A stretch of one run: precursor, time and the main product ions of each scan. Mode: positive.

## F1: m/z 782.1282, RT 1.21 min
623.031=3%, 622.029=20%, 162.110=3%, 161.107=26%, 145.084=13%, 144.080=100%

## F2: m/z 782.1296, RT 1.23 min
623.036=3%, 622.029=21%, 162.109=3%, 161.107=26%, 145.084=11%, 144.081=100%

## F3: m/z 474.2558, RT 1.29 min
310.173=5%, 260.164=7%, 215.105=9%, 213.124=6%, 187.107=20%, 169.096=7%, 161.104=9%, 147.075=14%, 145.086=6%, 144.081=100%, 142.084=6%, 130.050=6%

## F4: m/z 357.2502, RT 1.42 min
325.175=8%, 307.166=17%, 218.140=17%, 200.127=100%, 183.154=10%, 182.116=10%, 170.084=5%, 166.123=7%, 164.108=20%, 163.081=5%, 147.112=9%, 144.068=6%, 136.075=7%, 129.100=9%, 116.072=6%, 70.067=7%

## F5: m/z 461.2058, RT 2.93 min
391.166=3%, 254.164=3%, 249.106=9%, 248.114=9%, 247.111=100%, 215.102=4%, 195.077=4%, 187.108=38%, 181.099=4%, 170.080=5%, 150.058=4%, 142.081=8%, 136.078=4%, 129.103=10%, 127.086=6%, 110.070=10%, 86.095=4%, 70.066=8%

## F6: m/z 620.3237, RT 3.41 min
585.307=28%, 584.805=42%, 540.007=66%, 536.779=47%, 536.278=71%, 494.261=27%, 488.253=28%, 487.751=48%, 481.241=58%, 477.992=24%, 395.193=29%, 266.150=26%, 255.145=27%, 195.113=25%, 169.097=100%, 156.077=76%, 141.102=92%, 126.055=24%

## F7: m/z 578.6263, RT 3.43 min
522.596=17%, 495.224=21%, 494.265=17%, 397.211=18%, 396.156=16%, 395.196=32%, 298.142=58%, 266.152=18%, 255.147=19%, 227.104=16%, 195.114=24%, 169.098=98%, 156.078=75%, 141.103=100%, 126.055=31%, 110.072=48%, 98.061=18%, 70.067=22%

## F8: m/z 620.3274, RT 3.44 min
591.320=23%, 584.808=35%, 540.011=53%, 536.783=36%, 536.283=58%, 494.266=30%, 488.256=27%, 487.756=43%, 481.245=55%, 395.196=28%, 298.143=24%, 266.152=25%, 255.147=27%, 195.114=22%, 169.099=100%, 156.078=82%, 141.103=92%, 126.056=24%

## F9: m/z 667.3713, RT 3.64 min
664.364=20%, 623.038=18%, 622.036=100%, 301.153=39%, 240.136=17%, 235.110=18%, 197.130=26%, 185.094=41%, 183.151=14%, 169.136=13%, 169.097=24%, 157.099=26%, 141.104=22%, 129.103=66%, 110.073=21%, 86.099=15%, 84.083=17%, 70.067=15%

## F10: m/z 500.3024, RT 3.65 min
491.278=22%, 363.182=32%, 310.215=23%, 266.129=22%, 240.137=25%, 239.152=20%, 235.121=76%, 211.146=26%, 197.131=85%, 185.095=59%, 183.151=53%, 169.135=100%, 157.099=96%, 133.062=36%, 129.103=72%, 110.072=26%, 84.083=24%, 70.067=33%

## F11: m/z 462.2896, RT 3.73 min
363.185=25%, 310.217=16%, 266.129=21%, 240.138=16%, 239.153=22%, 235.122=61%, 211.147=22%, 207.126=22%, 197.132=72%, 185.095=43%, 183.151=45%, 169.136=100%, 166.064=18%, 157.100=71%, 129.104=37%, 110.073=25%, 86.099=19%, 70.068=27%

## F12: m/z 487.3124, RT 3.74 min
403.212=35%, 393.258=29%, 294.186=21%, 289.165=33%, 256.131=21%, 227.106=28%, 199.110=29%, 197.130=100%, 183.153=25%, 175.123=23%, 169.136=98%, 136.076=58%, 129.105=86%, 120.082=26%, 110.073=52%, 86.098=31%, 84.082=26%, 70.067=51%

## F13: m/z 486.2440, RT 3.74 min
403.209=35%, 393.255=18%, 289.164=19%, 256.133=17%, 227.104=18%, 216.136=17%, 199.110=29%, 197.130=56%, 183.151=20%, 175.121=23%, 169.135=89%, 155.084=16%, 136.077=33%, 129.104=100%, 110.073=56%, 98.061=15%, 86.098=26%, 70.068=62%

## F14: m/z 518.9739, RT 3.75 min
455.306=29%, 340.192=15%, 285.197=14%, 246.147=16%, 228.104=14%, 227.107=46%, 199.111=26%, 186.125=41%, 183.152=15%, 173.132=14%, 143.120=22%, 136.077=13%, 133.062=55%, 129.104=100%, 116.073=20%, 86.098=26%, 84.082=22%, 70.068=15%

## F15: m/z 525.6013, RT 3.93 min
452.222=6%, 367.134=11%, 285.132=8%, 263.100=16%, 257.129=7%, 244.091=12%, 235.106=20%, 217.094=7%, 187.070=13%, 186.088=7%, 159.077=12%, 143.116=12%, 129.101=13%, 129.065=12%, 121.083=9%, 120.080=100%, 110.071=21%, 86.096=10%

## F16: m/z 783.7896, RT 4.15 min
709.401=32%, 709.060=68%, 708.731=100%, 708.398=82%, 626.364=33%, 589.200=29%, 569.828=31%, 258.104=32%, 227.171=46%, 227.099=25%, 203.067=22%, 199.177=80%, 186.120=22%, 169.094=37%, 141.099=29%, 129.099=52%, 120.078=47%, 86.096=39%

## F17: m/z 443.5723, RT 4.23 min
408.159=26%, 366.171=11%, 272.104=8%, 271.101=40%, 253.091=29%, 229.097=20%, 225.095=8%, 211.142=14%, 202.107=13%, 201.103=100%, 200.137=17%, 183.146=19%, 156.078=27%, 141.100=9%, 129.102=40%, 110.069=30%, 88.023=8%, 86.096=14%

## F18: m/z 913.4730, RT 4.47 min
858.921=28%, 858.415=24%, 721.418=30%, 672.346=33%, 581.219=31%, 563.200=22%, 503.291=31%, 502.785=30%, 459.772=48%, 459.274=100%, 437.161=24%, 430.297=25%, 350.132=45%, 260.194=29%, 203.065=52%, 147.110=25%, 129.100=26%, 120.080=85%

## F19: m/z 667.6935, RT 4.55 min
627.355=4%, 626.358=7%, 623.029=10%, 622.023=100%, 563.779=4%, 539.991=5%, 267.115=4%, 233.093=4%, 205.098=4%, 202.083=4%, 169.096=3%, 157.095=4%, 155.076=5%, 145.054=5%, 136.074=8%, 129.101=12%, 117.067=4%, 86.096=9%

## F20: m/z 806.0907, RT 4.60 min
749.408=30%, 749.069=37%, 742.372=55%, 741.870=87%, 624.330=53%, 511.245=69%, 494.223=54%, 453.267=65%, 430.202=42%, 398.164=61%, 381.140=46%, 340.183=100%, 227.172=33%, 227.100=99%, 211.141=31%, 199.107=41%, 169.131=69%, 169.096=36%

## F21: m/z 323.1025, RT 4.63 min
323.102=3%, 277.092=8%, 233.072=4%, 206.062=6%, 174.086=3%, 166.086=14%, 146.058=7%, 140.012=3%, 132.028=3%, 131.047=4%, 130.031=30%, 121.083=10%, 120.080=100%, 114.035=11%, 112.020=11%, 103.053=4%, 84.078=3%, 84.045=14%

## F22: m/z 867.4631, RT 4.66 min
834.931=31%, 834.432=75%, 833.928=83%, 810.777=36%, 810.444=37%, 810.108=31%, 737.409=43%, 625.331=31%, 624.330=70%, 511.246=76%, 494.221=47%, 453.266=47%, 430.204=31%, 398.165=58%, 381.137=34%, 340.184=100%, 227.100=89%, 169.131=36%

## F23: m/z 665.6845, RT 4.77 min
624.034=3%, 623.027=15%, 622.022=100%, 603.331=2%, 558.020=3%, 540.003=3%, 385.115=4%, 233.088=3%, 212.100=2%, 201.117=4%, 141.101=4%, 136.075=3%, 129.101=13%, 120.078=2%, 110.071=3%, 86.095=4%, 84.081=2%, 70.063=3%

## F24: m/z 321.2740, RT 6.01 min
321.273=18%, 210.150=10%, 209.148=100%, 149.011=2%, 139.071=5%, 127.069=6%

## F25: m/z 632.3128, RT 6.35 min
360.259=31%, 359.254=100%, 359.199=5%, 220.034=20%, 197.124=6%, 176.091=7%, 176.078=5%, 159.117=5%, 158.079=12%, 131.080=11%, 129.097=4%, 121.100=6%, 121.083=5%, 105.068=5%, 95.086=6%

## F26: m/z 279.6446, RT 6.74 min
240.096=21%, 216.978=30%, 198.967=30%, 190.959=12%, 184.072=100%, 180.954=21%, 172.951=17%, 166.061=15%, 162.944=10%, 154.938=13%, 149.011=21%, 147.044=22%, 136.926=22%, 128.986=15%, 124.997=82%, 112.989=24%, 91.055=13%, 86.097=22%

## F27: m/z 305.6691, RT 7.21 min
258.043=32%, 228.975=20%, 216.974=35%, 210.965=19%, 198.967=52%, 190.962=43%, 184.072=100%, 180.957=40%, 172.951=50%, 162.944=24%, 158.041=20%, 154.940=69%, 149.012=46%, 146.996=19%, 139.029=46%, 136.931=19%, 131.000=20%, 104.104=45%

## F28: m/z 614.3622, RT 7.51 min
614.363=3%, 561.333=8%, 560.332=32%, 543.327=5%, 542.320=14%, 342.306=24%, 341.302=100%, 294.073=8%, 276.059=3%, 220.034=10%, 194.105=3%, 177.094=3%, 176.090=16%, 159.083=5%, 158.080=40%, 141.073=3%, 140.067=25%, 122.058=11%

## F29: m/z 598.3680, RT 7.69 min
595.373=10%, 546.347=6%, 545.338=35%, 544.336=91%, 526.327=9%, 466.331=5%, 294.318=10%, 283.260=6%, 276.061=49%, 220.036=54%, 202.027=7%, 184.069=7%, 176.090=68%, 159.082=10%, 158.080=100%, 140.069=32%, 123.063=8%, 122.059=63%

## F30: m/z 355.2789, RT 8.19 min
355.279=100%, 312.268=6%, 282.314=5%, 265.270=3%, 264.268=14%, 254.280=5%, 184.072=20%, 124.999=5%, 107.083=3%

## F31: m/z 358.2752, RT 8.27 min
358.274=60%, 342.247=7%, 341.248=9%, 338.375=5%, 312.268=54%, 295.248=8%, 269.229=8%, 265.274=6%, 264.265=26%, 255.287=22%, 254.283=100%, 185.078=6%, 184.073=37%, 109.100=5%, 95.086=11%, 88.023=5%

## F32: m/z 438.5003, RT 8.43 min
438.501=100%, 390.759=3%, 338.209=3%, 337.204=15%, 184.073=12%, 85.029=3%

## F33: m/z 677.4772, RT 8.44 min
677.478=100%, 184.072=17%

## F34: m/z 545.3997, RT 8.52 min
545.399=100%, 462.327=5%, 391.266=2%, 390.759=3%, 338.211=2%, 337.203=8%, 319.192=2%, 184.072=14%

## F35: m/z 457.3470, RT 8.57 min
457.348=100%, 337.206=4%, 184.072=11%, 135.115=3%, 85.028=7%

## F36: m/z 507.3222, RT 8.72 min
490.315=4%, 489.311=10%, 443.302=3%, 337.206=6%, 315.251=4%, 314.249=27%, 298.244=6%, 297.243=16%, 296.239=100%, 184.073=9%, 121.081=3%, 120.079=5%, 95.086=4%

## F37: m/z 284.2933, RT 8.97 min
284.293=100%, 201.052=22%, 171.042=4%, 135.043=6%

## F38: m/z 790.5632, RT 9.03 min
790.567=12%, 732.502=7%, 731.496=15%, 607.505=4%, 605.542=6%, 604.536=22%, 603.532=44%, 585.523=2%, 350.268=3%, 341.302=2%, 337.273=3%, 185.076=9%, 184.072=100%, 146.980=7%

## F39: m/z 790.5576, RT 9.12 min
790.567=8%, 732.494=4%, 731.497=9%, 607.503=2%, 605.538=4%, 604.535=19%, 603.532=42%, 350.267=2%, 341.305=2%, 263.237=2%, 185.075=6%, 184.072=100%, 146.980=5%

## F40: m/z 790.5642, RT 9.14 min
790.567=6%, 732.499=4%, 731.496=6%, 605.542=5%, 604.535=19%, 603.532=45%, 350.267=3%, 185.076=7%, 184.072=100%, 146.981=3%

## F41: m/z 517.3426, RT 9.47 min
517.343=38%, 515.532=5%, 514.535=8%, 500.330=7%, 415.337=9%, 414.338=17%, 325.272=23%, 324.272=94%, 307.247=10%, 278.282=5%, 266.283=24%, 207.068=7%, 206.063=10%, 184.073=100%, 174.091=8%, 166.086=16%, 125.000=5%, 120.080=21%

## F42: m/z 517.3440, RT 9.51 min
517.344=38%, 500.320=4%, 471.335=4%, 415.335=7%, 414.334=15%, 368.327=6%, 326.271=5%, 325.274=23%, 324.271=100%, 307.244=7%, 281.222=5%, 266.283=22%, 206.062=11%, 184.072=50%, 174.093=7%, 166.085=14%, 121.085=4%, 120.080=27%

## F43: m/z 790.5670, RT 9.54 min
790.569=25%, 735.491=4%, 733.505=3%, 732.498=12%, 731.495=27%, 611.500=4%, 608.505=2%, 607.504=5%, 605.541=3%, 604.535=14%, 603.532=32%, 585.524=4%, 350.268=2%, 185.076=6%, 184.072=100%, 146.981=26%, 86.097=3%

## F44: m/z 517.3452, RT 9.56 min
517.344=54%, 471.337=6%, 415.337=5%, 414.336=18%, 368.327=7%, 325.274=29%, 324.270=100%, 307.242=4%, 290.283=6%, 267.290=7%, 266.283=29%, 252.065=5%, 206.062=11%, 184.072=35%, 174.092=7%, 166.085=10%, 120.079=29%, 116.053=4%

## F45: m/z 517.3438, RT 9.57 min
517.343=42%, 500.307=4%, 415.337=5%, 414.336=18%, 368.323=5%, 326.266=7%, 325.273=27%, 324.270=100%, 307.241=6%, 290.283=4%, 267.285=5%, 266.281=22%, 206.060=15%, 184.072=32%, 174.091=6%, 166.086=16%, 120.081=20%, 116.052=5%

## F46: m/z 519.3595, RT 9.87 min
519.360=45%, 502.333=7%, 417.357=6%, 416.351=19%, 328.287=4%, 327.290=24%, 326.287=100%, 309.261=9%, 292.300=7%, 283.243=4%, 268.298=26%, 266.282=4%, 206.063=14%, 185.076=5%, 184.072=73%, 174.089=6%, 166.084=8%, 120.080=17%

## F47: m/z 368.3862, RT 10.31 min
368.387=100%, 256.265=14%, 184.071=5%, 144.138=13%

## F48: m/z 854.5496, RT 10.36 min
854.549=10%, 801.518=8%, 800.516=9%, 583.496=9%, 582.493=47%, 581.491=100%, 560.274=15%, 359.257=13%, 280.272=10%, 279.267=37%, 220.035=12%, 184.071=24%, 176.088=17%, 158.080=18%, 133.099=8%, 122.060=9%, 109.100=9%, 97.065=10%

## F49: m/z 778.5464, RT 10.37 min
776.558=2%, 724.491=10%, 723.491=30%, 719.500=3%, 600.505=6%, 599.498=29%, 578.521=4%, 577.518=20%, 467.250=2%, 387.288=2%, 186.078=2%, 185.076=7%, 184.072=100%, 164.991=3%, 146.981=39%, 124.998=2%, 86.096=4%

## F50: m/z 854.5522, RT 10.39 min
854.551=12%, 801.529=7%, 800.517=14%, 582.494=39%, 581.491=100%, 561.279=7%, 560.278=14%, 359.257=18%, 280.273=7%, 279.267=52%, 274.069=8%, 220.033=11%, 201.162=7%, 184.072=12%, 176.091=26%, 158.080=19%, 135.116=7%, 122.058=7%

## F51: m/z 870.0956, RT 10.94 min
823.548=27%, 765.487=49%, 758.583=29%, 707.454=27%, 649.408=76%, 601.513=100%, 591.381=38%, 534.332=35%, 533.332=65%, 475.281=66%, 359.205=28%, 305.978=31%, 296.051=91%, 260.027=36%, 215.166=30%, 200.125=40%, 184.072=51%, 87.046=61%

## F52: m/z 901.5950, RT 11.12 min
901.593=100%, 899.759=6%, 899.617=5%, 899.116=5%, 729.485=5%, 707.446=5%, 649.419=6%, 626.517=12%, 625.514=23%, 601.518=6%, 592.365=5%, 577.516=4%, 533.324=5%, 475.284=7%, 296.051=23%, 278.038=5%, 260.031=8%, 206.021=4%

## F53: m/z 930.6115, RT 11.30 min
930.612=100%, 928.646=5%, 928.130=4%, 881.580=5%, 824.559=3%, 823.536=3%, 766.479=3%, 765.514=5%, 707.446=4%, 601.513=4%, 591.367=4%, 534.327=3%, 533.328=4%, 417.252=3%, 296.045=4%, 260.026=3%, 184.074=6%, 87.042=4%

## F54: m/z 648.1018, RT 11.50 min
648.100=24%, 633.627=4%, 632.630=13%, 632.418=2%, 368.384=3%, 283.283=3%, 282.276=25%, 265.272=16%, 264.268=100%, 264.219=3%, 252.267=11%

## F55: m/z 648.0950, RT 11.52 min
648.101=27%, 632.637=6%, 614.627=3%, 602.627=3%, 496.338=2%, 283.278=5%, 282.280=18%, 265.270=11%, 264.267=100%, 253.276=2%, 252.268=11%

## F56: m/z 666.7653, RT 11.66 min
666.766=100%, 651.426=10%

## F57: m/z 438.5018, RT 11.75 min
438.500=100%, 436.479=11%, 436.456=10%, 242.249=4%, 214.217=5%, 200.202=6%

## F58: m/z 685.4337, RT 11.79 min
685.434=100%, 609.397=1%

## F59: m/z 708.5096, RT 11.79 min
708.513=6%, 665.458=10%, 664.454=45%, 663.452=100%, 610.393=2%, 609.397=10%, 608.392=44%, 607.390=98%, 553.333=6%, 552.331=36%, 551.327=86%, 497.269=4%, 496.268=18%, 495.264=61%, 440.207=3%, 439.202=10%

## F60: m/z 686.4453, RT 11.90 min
686.448=100%, 683.440=4%, 670.777=5%, 475.279=4%, 452.788=5%, 452.278=4%, 417.243=6%, 184.071=7%

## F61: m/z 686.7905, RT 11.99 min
686.797=100%, 617.504=7%, 616.499=16%, 615.500=17%, 510.327=7%, 409.769=6%, 409.262=7%, 184.073=6%

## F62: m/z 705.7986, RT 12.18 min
705.797=100%, 690.463=6%, 551.332=9%, 417.247=5%, 365.223=6%

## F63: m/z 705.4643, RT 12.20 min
705.460=100%, 690.798=8%, 690.463=10%, 649.428=8%, 641.510=13%, 533.319=7%, 475.279=8%, 423.259=18%

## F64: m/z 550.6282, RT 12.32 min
550.627=100%, 548.533=9%, 488.517=16%

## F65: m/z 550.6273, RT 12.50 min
550.629=100%, 284.289=4%, 270.308=5%, 264.265=4%, 254.284=4%

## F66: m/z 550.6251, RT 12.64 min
550.628=100%

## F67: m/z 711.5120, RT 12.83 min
645.525=7%, 644.532=47%, 643.524=100%, 643.426=8%, 361.272=6%, 339.284=5%

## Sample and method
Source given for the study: food metagenome
Mass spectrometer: maXis
This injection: material: Chuck_roast_raw
Study: Qemistree Food data set with inputs
